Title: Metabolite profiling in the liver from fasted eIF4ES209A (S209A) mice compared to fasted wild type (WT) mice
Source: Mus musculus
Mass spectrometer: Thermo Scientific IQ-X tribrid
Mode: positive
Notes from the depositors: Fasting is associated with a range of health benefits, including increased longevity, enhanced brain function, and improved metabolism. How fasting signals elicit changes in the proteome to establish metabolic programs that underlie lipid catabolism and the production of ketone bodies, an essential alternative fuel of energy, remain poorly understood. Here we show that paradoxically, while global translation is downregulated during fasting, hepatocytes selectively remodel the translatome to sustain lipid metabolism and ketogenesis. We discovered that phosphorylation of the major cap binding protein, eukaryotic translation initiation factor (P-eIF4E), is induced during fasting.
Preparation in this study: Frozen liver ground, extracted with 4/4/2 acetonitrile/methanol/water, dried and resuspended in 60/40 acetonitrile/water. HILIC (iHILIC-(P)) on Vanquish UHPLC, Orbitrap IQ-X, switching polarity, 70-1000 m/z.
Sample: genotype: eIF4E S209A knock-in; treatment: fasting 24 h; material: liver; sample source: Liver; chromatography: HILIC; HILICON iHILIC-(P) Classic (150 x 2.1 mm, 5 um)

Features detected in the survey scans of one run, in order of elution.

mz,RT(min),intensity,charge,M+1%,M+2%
293.693,10.24,2.4e4,-,-,-
132.102,10.26,2.6e5,-,-,-
164.128,10.26,1.1e5,-,-,-
664.786,10.26,7.5e4,2,80,-
281.107,10.26,3.1e4,-,-,-
166.072,10.26,2.5e4,-,-,-
758.334,10.29,2.6e4,-,-,-
839.548,10.32,9.7e4,-,-,-
903.896,10.32,6.2e4,-,-,-
259.022,10.32,3.2e4,-,-,-
839.476,10.34,1.1e5,-,-,-
193.097,10.34,1.1e5,-,-,-
184.090,10.34,8.6e4,-,-,-
870.531,10.34,7.4e4,-,-,-
484.976,10.34,5.9e4,-,-,-
466.014,10.34,5.8e4,-,-,-
783.646,10.34,5.3e4,-,-,-
187.108,10.34,5.0e4,-,-,-
370.247,10.34,4.9e4,-,-,-
158.129,10.34,4.2e4,-,-,-
870.307,10.34,4.0e4,-,-,-
246.134,10.34,3.8e4,-,-,-
405.010,10.34,3.5e4,-,-,-
330.204,10.34,2.8e4,-,-,-
96.064,10.34,2.6e4,-,-,-
204.148,10.37,6.2e4,-,-,-
606.085,10.39,1.8e5,1,19,-
904.051,10.39,1.1e5,-,-,-
388.191,10.39,1.1e5,-,-,-
810.529,10.39,9.9e4,-,-,-
810.668,10.39,8.9e4,-,-,-
839.512,10.39,8.2e4,-,-,-
185.627,10.39,8.0e4,-,-,-
783.679,10.39,7.9e4,-,-,-
839.335,10.39,6.0e4,-,-,-
192.089,10.39,4.1e4,-,-,-
628.066,10.39,4.0e4,-,-,-
176.071,10.39,3.8e4,-,-,-
203.142,10.39,3.3e4,-,-,-
870.754,10.39,2.8e4,-,-,-
309.166,10.42,1.9e5,1,15,-
870.493,10.42,1.1e5,-,-,-
775.212,10.42,8.6e4,-,-,-
191.082,10.42,7.0e4,-,-,-
758.236,10.42,3.7e4,-,-,-
728.399,10.45,2.5e4,-,-,-
301.153,10.47,3.1e5,1,12,-
839.583,10.47,9.1e4,-,-,-
870.606,10.47,5.6e4,-,-,-
190.098,10.47,5.1e4,-,-,-
839.368,10.47,4.9e4,-,-,-
979.305,10.47,4.6e4,-,-,-
128.082,10.47,4.0e4,-,-,-
315.158,10.47,3.0e4,-,-,-
173.071,10.47,2.9e4,-,-,-
288.193,10.47,2.8e4,-,-,-
323.197,10.47,2.5e4,-,-,-
839.441,10.50,7.7e4,-,-,-
333.169,10.50,6.8e4,-,-,-
783.612,10.50,6.8e4,-,-,-
870.381,10.50,6.8e4,-,-,-
979.179,10.50,6.5e4,-,-,-
979.135,10.50,4.6e4,-,-,-
137.046,10.50,4.0e4,-,-,-
125.090,10.50,3.7e4,-,-,-
734.635,10.50,3.3e4,-,-,-
783.513,10.50,3.1e4,-,-,-
903.974,10.53,7.5e4,-,-,-
423.184,10.53,5.0e4,-,-,-
364.204,10.53,4.5e4,-,-,-
940.094,10.53,4.4e4,-,-,-
138.066,10.53,3.7e4,-,-,-
200.128,10.53,2.9e4,-,-,-
104.072,10.53,2.5e4,-,-,-
306.076,10.55,2.2e5,-,-,-
310.188,10.55,8.6e4,-,-,-
205.155,10.55,7.4e4,-,-,-
839.404,10.55,6.2e4,-,-,-
330.073,10.55,5.3e4,-,-,-
979.346,10.55,5.2e4,-,-,-
939.929,10.55,5.2e4,-,-,-
123.085,10.55,4.3e4,-,-,-
758.271,10.55,4.2e4,-,-,-
328.058,10.55,4.0e4,-,-,-
129.102,10.58,3.7e4,-,-,-
763.711,10.58,3.2e4,-,-,-
870.419,10.60,9.4e4,-,-,-
903.856,10.60,8.2e4,-,-,-
627.201,10.60,6.8e4,-,-,-
103.087,10.60,6.4e4,-,-,-
405.200,10.60,5.5e4,-,-,-
127.073,10.60,5.3e4,-,-,-
224.151,10.60,3.7e4,-,-,-
445.166,10.60,3.6e4,-,-,-
783.547,10.60,3.6e4,-,-,-
498.285,10.60,3.3e4,3,110,-
234.663,10.60,3.0e4,-,-,-
87.055,10.60,2.9e4,-,-,-
100.039,10.60,2.8e4,-,-,-
309.218,10.60,2.6e4,-,-,-
763.248,10.63,8.9e4,-,-,-
903.781,10.63,5.0e4,-,-,-
783.480,10.63,4.9e4,-,-,-
794.159,10.63,3.2e4,-,-,-
826.936,10.66,8.6e4,-,-,-
810.600,10.66,7.2e4,-,-,-
709.018,10.66,6.8e4,-,-,-
940.013,10.66,5.6e4,-,-,-
126.066,10.66,4.7e4,-,-,-
979.221,10.66,4.6e4,-,-,-
810.703,10.66,3.2e4,-,-,-
171.160,10.66,3.1e4,-,-,-
198.124,10.68,9.8e4,-,-,-
870.643,10.68,5.3e4,-,-,-
992.219,10.68,3.8e4,-,-,-
839.297,10.68,3.7e4,-,-,-
758.368,10.68,3.4e4,-,-,-
901.657,10.68,2.9e4,-,-,-
146.092,10.68,2.8e4,-,-,-
709.233,10.68,2.5e4,-,-,-
252.144,10.71,1.3e5,-,-,-
112.051,10.71,1.2e5,-,-,-
901.838,10.71,8.9e4,-,-,-
810.495,10.71,8.5e4,-,-,-
826.768,10.71,8.1e4,3,108,-
902.112,10.71,6.5e4,-,-,-
901.746,10.71,6.2e4,-,-,-
166.098,10.71,6.0e4,-,-,-
728.231,10.71,3.9e4,-,-,-
216.067,10.71,2.8e4,-,-,-
99.092,10.71,2.8e4,-,-,-
240.143,10.71,2.4e4,-,-,-
763.325,10.73,1.1e5,-,-,-
763.403,10.73,1.0e5,-,-,-
826.852,10.73,1.0e5,-,-,-
763.480,10.73,9.9e4,-,-,-
157.170,10.73,9.7e4,-,-,-
902.019,10.73,9.6e4,-,-,-
763.172,10.73,8.0e4,-,-,-
708.803,10.73,7.0e4,-,-,-
709.090,10.73,6.9e4,-,-,-
940.134,10.73,6.6e4,-,-,-
827.186,10.73,6.3e4,-,-,-
826.684,10.73,6.2e4,3,147,-
241.155,10.73,6.1e4,-,-,-
763.634,10.73,5.9e4,-,-,-
902.201,10.73,5.4e4,-,-,-
204.123,10.73,5.3e4,-,-,-
827.269,10.73,4.9e4,-,-,-
826.601,10.73,4.6e4,-,-,-
940.210,10.73,4.4e4,-,-,-
152.092,10.73,4.2e4,-,-,-
332.186,10.73,2.6e4,-,-,-
126.103,10.73,2.6e4,-,-,-
209.165,10.73,2.5e4,-,-,-
901.929,10.76,8.5e4,-,-,-
763.557,10.76,7.7e4,-,-,-
708.874,10.76,7.5e4,-,-,-
317.219,10.76,6.9e4,-,-,-
708.946,10.76,6.6e4,-,-,-
904.090,10.76,6.4e4,-,-,-
763.788,10.76,4.4e4,-,-,-
195.123,10.76,2.7e4,-,-,-
708.731,10.79,3.6e4,-,-,-
870.379,10.79,3.1e4,-,-,-
424.103,10.81,9.9e4,-,-,-
783.580,10.81,2.7e4,-,-,-
266.160,10.84,7.5e4,-,-,-
709.161,10.84,4.0e4,-,-,-
189.170,10.84,3.6e4,-,-,-
189.168,10.84,3.0e4,-,-,-
130.086,10.87,1.0e5,-,-,-
464.082,10.87,9.5e4,-,-,-
144.138,10.87,4.0e4,-,-,-
827.353,10.87,3.0e4,-,-,-
190.157,10.87,2.7e4,-,-,-
214.647,10.89,1.1e5,2,28,-
185.129,10.95,1.5e5,-,-,-
299.191,10.95,1.3e5,-,-,-
369.251,10.97,3.8e5,1,15,-
810.633,10.97,6.3e4,-,-,-
810.461,10.97,4.0e4,-,-,-
870.458,11.00,5.7e4,-,-,-
810.565,11.00,4.5e4,-,-,-
405.010,11.00,4.5e4,-,-,-
174.124,11.03,5.2e4,-,-,-
715.229,11.03,5.0e4,-,-,-
870.569,11.03,3.8e4,-,-,-
810.770,11.03,3.1e4,-,-,-
780.067,11.05,8.1e4,-,-,-
839.371,11.05,6.3e4,-,-,-
857.973,11.05,4.8e4,-,-,-
783.512,11.05,2.9e4,-,-,-
902.295,11.05,2.8e4,-,-,-
459.618,11.05,2.5e4,-,-,-
714.478,11.08,2.9e5,-,-,-
402.228,11.08,8.2e4,-,-,-
714.310,11.08,3.7e4,-,-,-
144.108,11.08,2.6e4,-,-,-
344.186,11.10,2.3e5,1,13,-
715.062,11.10,1.6e5,-,-,-
70.065,11.10,1.6e5,-,-,-
85.076,11.10,1.2e5,-,-,-
128.107,11.10,5.7e4,-,-,-
523.999,11.10,4.4e4,-,-,-
177.061,11.10,3.4e4,-,-,-
155.079,11.10,3.0e4,-,-,-
143.118,11.10,2.7e4,-,-,-
134.094,11.10,2.5e4,-,-,-
714.394,11.16,1.2e5,-,-,-
133.100,11.16,5.5e4,-,-,-
123.058,11.16,3.0e4,-,-,-
133.102,11.16,2.5e4,-,-,-
716.476,11.18,3.3e4,-,-,-
781.701,11.18,2.6e4,-,-,-
202.647,11.21,3.0e4,-,-,-
213.639,11.21,2.7e4,-,-,-
199.132,11.24,1.8e5,2,17,-
659.827,11.24,2.4e4,-,-,-
189.135,11.26,1.7e5,-,-,-
714.561,11.32,3.9e5,3,78,-
779.520,11.32,3.5e5,-,-,-
779.429,11.32,3.2e5,-,-,-
779.338,11.32,1.9e5,-,-,-
193.132,11.32,1.9e5,2,18,-
779.885,11.32,1.7e5,-,-,-
857.572,11.32,1.6e5,-,-,-
857.271,11.32,1.3e5,2,57,-
779.247,11.32,9.8e4,-,-,-
857.171,11.32,8.4e4,2,113,-
246.181,11.32,4.7e4,-,-,-
212.086,11.32,4.3e4,-,-,-
779.703,11.34,3.1e5,-,-,-
779.794,11.34,2.7e5,-,-,-
857.472,11.34,1.8e5,-,-,-
857.372,11.34,1.7e5,-,-,-
188.140,11.34,8.6e4,-,-,-
715.146,11.34,8.5e4,-,-,-
952.523,11.34,7.9e4,-,-,-
186.124,11.34,5.5e4,-,-,-
952.412,11.34,5.4e4,-,-,-
709.806,11.34,4.1e4,-,-,-
870.530,11.34,3.7e4,-,-,-
716.560,11.34,3.1e4,-,-,-
716.643,11.34,3.0e4,-,-,-
979.219,11.34,3.0e4,-,-,-
716.726,11.34,2.9e4,-,-,-
144.102,11.37,1.8e5,-,-,-
857.071,11.37,4.8e4,-,-,-
952.304,11.37,4.2e4,-,-,-
709.975,11.37,2.7e4,-,-,-
714.978,11.40,2.5e5,-,-,-
779.976,11.40,9.2e4,-,-,-
952.967,11.40,4.8e4,-,-,-
952.858,11.40,4.0e4,-,-,-
781.427,11.40,3.2e4,-,-,-
119.082,11.40,3.2e4,-,-,-
781.518,11.40,2.8e4,-,-,-
372.217,11.42,1.3e5,1,17,-
130.086,11.42,9.9e4,-,-,-
98.096,11.42,7.3e4,-,-,-
857.873,11.42,4.8e4,-,-,-
940.091,11.42,4.2e4,-,-,-
142.086,11.42,3.7e4,-,-,-
780.158,11.42,3.1e4,-,-,-
142.948,11.45,6.9e4,-,-,-
113.107,11.45,5.3e4,-,-,-
952.746,11.47,4.1e4,-,-,-
230.125,11.50,3.4e4,-,-,-
952.634,11.53,4.9e4,-,-,-
212.086,11.53,4.3e4,-,-,-
870.381,11.53,3.7e4,-,-,-
89.071,11.53,3.2e4,-,-,-
421.175,11.53,2.8e4,-,-,-
846.167,11.55,4.2e4,-,-,-
203.007,11.55,2.5e4,-,-,-
705.057,11.58,7.7e4,-,-,-
903.895,11.58,6.7e4,-,-,-
769.061,11.58,6.5e4,-,-,-
704.973,11.58,6.4e4,3,107,-
128.953,11.58,6.1e4,-,-,-
405.200,11.58,5.2e4,-,-,-
845.967,11.58,5.2e4,-,-,-
769.425,11.58,4.8e4,-,-,-
235.913,11.58,4.7e4,-,-,-
845.865,11.58,4.1e4,-,-,-
370.247,11.58,3.3e4,-,-,-
835.154,11.58,2.5e4,-,-,-
705.141,11.61,1.0e5,-,-,-
705.224,11.61,9.5e4,-,-,-
121.105,11.61,6.5e4,-,-,-
144.927,11.61,3.3e4,-,-,-
810.669,11.61,2.8e4,-,-,-
769.152,11.63,8.9e4,-,-,-
768.878,11.63,4.0e4,-,-,-
164.930,11.63,3.8e4,-,-,-
940.089,11.63,3.3e4,-,-,-
769.243,11.66,7.1e4,-,-,-
246.193,11.68,1.3e5,-,-,-
705.391,11.68,5.7e4,-,-,-
246.201,11.68,4.8e4,-,-,-
457.270,11.71,1.2e5,1,25,-
246.166,11.71,1.2e5,-,-,-
123.594,11.71,9.5e4,-,-,-
268.163,11.71,8.1e4,-,-,-
846.067,11.71,3.0e4,-,-,-
247.179,11.74,1.3e5,-,-,-
769.334,11.74,7.4e4,-,-,-
768.970,11.74,4.7e4,-,-,-
705.475,11.76,4.1e4,-,-,-
925.564,11.84,1.0e5,-,-,-
864.261,11.84,5.2e4,-,-,-
98.071,11.84,5.2e4,-,-,-
925.351,11.84,4.0e4,2,180,-
863.726,11.84,4.0e4,-,-,-
870.607,11.84,3.3e4,-,-,-
120.104,11.84,3.1e4,-,-,-
809.993,11.84,3.0e4,-,-,-
979.136,11.84,2.7e4,-,-,-
928.636,11.84,2.7e4,-,-,-
996.607,11.84,2.6e4,-,-,-
996.916,11.84,2.6e4,-,-,-
123.058,11.84,2.4e4,-,-,-
864.061,11.87,1.4e5,-,-,-
863.860,11.87,1.3e5,-,-,-
925.636,11.87,1.1e5,-,-,-
863.993,11.87,1.1e5,-,-,-
864.127,11.87,8.4e4,-,-,-
863.926,11.87,7.8e4,-,-,-
925.492,11.87,7.2e4,-,-,-
925.779,11.87,7.1e4,-,-,-
881.495,11.87,6.6e4,-,-,-
925.707,11.87,6.5e4,-,-,-
864.327,11.87,5.7e4,-,-,-
881.718,11.87,5.6e4,-,-,-
933.406,11.87,5.2e4,-,-,-
864.194,11.87,5.1e4,-,-,-
996.837,11.87,4.9e4,-,-,-
925.421,11.87,3.8e4,2,120,-
810.119,11.87,3.3e4,-,-,-
835.523,11.87,3.2e4,-,-,-
834.997,11.87,2.9e4,-,-,-
793.748,11.87,2.8e4,-,-,-
996.762,11.87,2.5e4,-,-,-
325.161,11.90,6.4e4,-,-,-
262.129,11.90,3.4e4,-,-,-
147.105,11.95,5.8e4,-,-,-
863.793,11.95,3.8e4,-,-,-
210.109,11.98,3.7e4,-,-,-
169.095,12.00,1.8e5,-,-,-
191.077,12.00,1.1e5,-,-,-
174.124,12.00,5.4e4,-,-,-
117.102,12.00,5.1e4,-,-,-
185.069,12.00,4.6e4,-,-,-
423.184,12.00,4.5e4,-,-,-
226.086,12.00,3.5e4,-,-,-
925.993,12.00,3.2e4,-,-,-
315.188,12.00,3.2e4,-,-,-
303.203,12.00,3.1e4,-,-,-
340.191,12.00,2.5e4,-,-,-
99.092,12.03,3.3e5,1,5,-
128.071,12.03,2.8e5,1,7,-
129.102,12.03,2.4e5,-,-,-
100.076,12.03,1.0e5,-,-,-
188.140,12.03,7.6e4,-,-,-
148.110,12.03,6.4e4,-,-,-
85.065,12.03,6.3e4,-,-,-
84.083,12.03,3.6e4,-,-,-
82.065,12.03,2.8e4,-,-,-
147.120,12.05,7.4e4,-,-,-
147.107,12.08,9.6e4,-,-,-
793.547,12.08,6.3e4,-,-,-
212.086,12.08,4.2e4,-,-,-
835.101,12.19,6.4e4,-,-,-
881.384,12.19,5.5e4,-,-,-
933.228,12.19,5.0e4,-,-,-
904.088,12.19,2.6e4,-,-,-
979.177,12.19,2.6e4,-,-,-
991.555,12.21,1.2e5,-,-,-
881.606,12.21,1.1e5,-,-,-
991.619,12.21,8.9e4,-,-,-
835.312,12.21,7.5e4,-,-,-
881.551,12.21,6.7e4,-,-,-
793.396,12.21,6.0e4,-,-,-
793.597,12.21,5.9e4,-,-,-
881.440,12.21,5.7e4,3,118,-
933.583,12.21,5.6e4,-,-,-
881.329,12.21,3.0e4,2,138,-
835.259,12.24,7.9e4,-,-,-
991.681,12.24,6.3e4,-,-,-
835.418,12.24,6.2e4,-,-,-
793.346,12.24,3.7e4,-,-,-
428.037,12.24,3.5e4,-,-,-
933.525,12.27,9.2e4,-,-,-
320.218,12.27,7.5e4,-,-,-
793.647,12.27,5.4e4,-,-,-
991.869,12.27,4.6e4,-,-,-
835.575,12.27,4.1e4,-,-,-
755.855,12.27,3.7e4,-,-,-
996.990,12.27,3.1e4,-,-,-
